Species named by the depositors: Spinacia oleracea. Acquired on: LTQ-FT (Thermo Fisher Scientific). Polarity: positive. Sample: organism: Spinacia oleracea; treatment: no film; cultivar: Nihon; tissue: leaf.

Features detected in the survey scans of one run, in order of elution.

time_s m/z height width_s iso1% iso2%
1320 921.349 2.6e4 19 - -
1320 167.798 2.5e4 7 - -
1320 394.880 2.3e4 16 - -
1320 425.254 2.1e4 19 - -
1320 1279.464 1.9e4 11 76 -
1320 502.564 1.7e4 37 - -
1320 368.554 1.6e4 13 - -
1320 460.685 1.6e4 20 - -
1320 425.249 1.5e4 28 - -
1320 693.166 1.3e4 11 - -
1320 614.223 1.2e4 15 - -
1320 394.865 1.1e4 11 - -
1320 509.130 1.1e4 5 - -
1320 167.799 1.1e4 7 - -
1320 552.800 1.0e4 7 - -
1320 688.210 9.8e3 9 - -
1320 325.193 9.4e3 25 - -
1321 223.730 2.9e4 13 - -
1321 671.145 2.3e4 9 - -
1321 502.571 2.2e4 22 - -
1321 965.282 2.0e4 7 - -
1321 394.875 2.0e4 20 - -
1321 308.001 1.3e4 31 - -
1321 425.261 1.3e4 11 - -
1321 368.557 1.1e4 17 - -
1321 539.606 8.5e3 11 - -
1323 1028.933 2.5e4 11 115 -
1323 921.363 2.0e4 15 - -
1323 1029.599 1.9e4 13 - -
1323 552.835 1.8e4 29 - -
1323 502.579 1.3e4 35 - -
1323 1146.008 1.3e4 11 160 -
1323 1234.920 1.3e4 11 - -
1323 460.702 1.1e4 23 - -
1323 1030.102 1.0e4 9 - -
1323 269.797 8.2e3 22 - -
1325 1134.535 1.1e4 7 - -
1325 1257.513 1.0e4 7 - -
1327 657.168 1.9e4 11 - -
1327 612.210 1.0e4 61 - -
